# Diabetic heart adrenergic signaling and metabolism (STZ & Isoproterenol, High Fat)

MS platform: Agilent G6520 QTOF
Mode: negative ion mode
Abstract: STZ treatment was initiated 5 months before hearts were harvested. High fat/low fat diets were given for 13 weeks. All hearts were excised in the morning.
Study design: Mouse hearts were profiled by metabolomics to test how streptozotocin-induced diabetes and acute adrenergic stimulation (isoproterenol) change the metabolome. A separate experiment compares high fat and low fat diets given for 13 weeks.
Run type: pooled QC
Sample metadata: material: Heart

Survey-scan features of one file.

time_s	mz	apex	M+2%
184	283.250	1.2e4	-
184	367.205	4.6e3	14
185	480.290	2.5e5	5
185	452.259	9.3e4	4
186	464.294	3.5e4	-
187	979.982	1.2e5	-
187	309.159	9.5e3	-
187	279.148	8.8e3	-
187	353.187	7.5e3	-
188	538.244	1.0e4	45
189	349.189	8.9e3	-
190	465.287	5.9e4	11
191	865.472	1.5e4	-
191	134.039	1.4e4	-
192	265.134	6.6e4	7
192	339.184	4.7e4	7
195	239.055	5.7e3	-
196	325.169	2.0e5	6
196	287.147	4.9e3	-
197	207.127	1.0e4	-
197	207.058	5.2e3	-
199	183.002	8.7e3	-
199	841.476	5.6e3	27
201	311.154	2.2e5	6
203	390.251	2.5e4	8
204	817.473	3.3e4	-
205	297.139	7.4e4	6
206	388.234	1.3e4	-
206	275.155	5.4e3	-
208	407.278	9.0e3	-
208	838.505	4.8e3	-
209	386.220	2.0e4	-
210	362.221	9.5e3	-
211	604.438	5.1e3	-
212	793.479	8.5e3	-
215	405.138	5.7e3	-
216	157.027	6.3e3	-
217	355.249	7.0e4	-
218	357.264	4.9e4	-
221	888.544	4.1e4	48
221	285.243	6.3e3	-
222	359.278	1.2e4	-
222	814.507	8.0e3	-
223	327.218	3.6e6	-
223	769.475	3.1e4	-
223	363.194	2.7e4	-
223	365.200	1.4e4	-
224	509.290	1.4e4	-
224	867.503	1.0e4	-
225	329.234	1.4e6	-
225	331.249	5.2e5	-
225	333.263	5.7e4	-
225	507.276	3.8e4	-
225	1156.757	1.4e4	69
225	310.137	6.5e3	-
225	385.178	4.9e3	-
225	367.213	4.7e3	-
226	864.503	4.5e4	-
226	325.202	8.2e3	-
227	130.079	1.1e5	-
230	866.503	2.2e4	-
230	335.280	1.5e4	-
230	131.082	8.3e3	-
231	315.217	1.0e4	-
232	259.230	5.0e3	-
233	303.219	2.0e6	-
233	305.235	6.1e5	-
233	307.250	3.2e5	-
233	317.231	5.0e3	-
233	485.291	4.7e3	-
234	483.277	2.1e4	-
234	1132.757	9.6e3	58
235	198.996	5.9e3	-
236	309.266	4.8e5	-
236	295.250	3.9e4	-
236	819.490	1.3e4	-
236	339.193	9.2e3	-
237	293.235	8.9e3	-
237	323.280	7.3e3	-
238	301.204	1.8e5	-
238	341.198	5.0e3	-
239	296.254	8.9e3	-
239	377.219	7.2e3	-
240	1111.777	1.8e4	-
240	618.454	4.6e3	-
241	817.479	6.7e3	-
242	281.235	6.3e6	-
242	337.296	5.2e4	4
243	1110.772	2.9e4	-
243	461.293	2.4e4	-
243	1112.786	1.1e4	23
244	583.448	7.2e3	-
244	298.268	4.7e3	-
245	283.251	1.4e6	2
245	375.206	9.1e3	-
245	89.019	8.3e3	-
245	463.307	5.0e3	-
246	279.220	1.1e7	-
246	774.517	1.0e5	15
246	215.021	6.6e4	36
246	459.278	4.5e4	-
246	179.046	3.7e4	-
246	1108.759	3.6e4	-
246	1086.770	8.0e3	-
246	795.492	7.2e3	-
246	315.197	6.8e3	-
246	361.219	4.8e3	-
247	766.512	7.7e4	-
247	581.433	7.9e3	-
247	792.521	7.5e3	21
248	269.236	7.6e4	-
248	267.220	5.3e4	-
249	311.280	3.9e4	4
249	1084.759	1.7e4	-
250	277.205	7.9e5	-
251	255.221	5.0e6	2
251	275.189	1.6e4	-
251	351.205	9.5e3	-
251	435.279	8.4e3	-
251	1060.759	5.5e3	34
252	1176.197	1.2e4	-
252	265.205	9.7e3	-
253	253.205	7.8e5	-
253	351.311	5.6e3	-
254	172.981	1.4e4	-
254	181.061	7.0e3	-
255	241.205	8.5e4	2
255	295.215	2.9e4	-
255	321.029	1.2e4	8
256	251.189	1.6e5	-
256	343.213	1.5e4	-
256	239.189	1.0e4	-
257	249.173	2.7e4	-
257	345.227	4.9e3	-
258	296.121	1.9e4	-
258	113.017	9.9e3	-
258	555.251	8.4e3	-
259	325.295	6.4e3	-
259	247.158	5.1e3	-
260	771.490	1.9e4	-
260	59.010	5.3e3	-
261	227.190	3.1e5	2
263	116.064	5.0e5	-
263	319.213	2.5e4	-
263	269.202	1.2e4	-
263	293.198	1.2e4	-
263	511.283	8.8e3	-
264	225.174	7.3e4	-
264	772.494	9.1e3	-
265	509.268	2.1e4	-
265	237.174	1.7e4	-
266	188.976	1.7e4	-
267	317.198	4.9e3	-
268	367.090	3.4e4	-
268	166.019	8.9e3	-
269	223.159	4.3e4	-
269	310.112	2.5e4	-
269	507.253	2.1e4	-
269	267.185	1.8e4	-
269	366.093	8.5e3	-
269	816.503	6.0e3	-
271	117.067	2.9e4	-
272	130.055	6.1e4	-
272	365.326	1.8e4	-
272	213.174	1.2e4	-
273	405.139	9.8e3	-
273	299.243	6.7e3	-
275	484.257	5.3e3	-
278	483.254	1.9e4	-
278	339.311	1.4e4	-
279	297.229	1.3e4	-
279	243.184	7.5e3	-
280	296.217	5.1e3	-
281	200.163	6.1e3	-
282	241.169	1.8e4	-
282	309.162	7.5e3	-
284	199.159	4.1e4	-
286	197.144	1.0e4	-
289	239.153	3.0e4	-
290	135.023	9.8e4	-
291	164.062	3.5e4	-
291	203.072	1.4e4	-
291	364.215	5.7e3	-
292	188.010	1.0e4	-
292	299.074	5.7e3	-
297	185.144	7.6e3	-
300	293.163	1.6e4	-
301	125.010	8.9e3	6
303	282.070	5.1e3	-
304	311.208	4.7e3	-
306	472.159	9.8e3	-
306	215.153	9.8e3	-
307	978.944	5.3e3	-
308	283.100	3.9e4	-
308	148.035	8.9e3	-
311	88.034	5.5e4	-
313	213.138	1.7e4	-
315	936.594	2.6e4	9
315	171.129	1.9e4	-
319	840.512	4.3e4	-
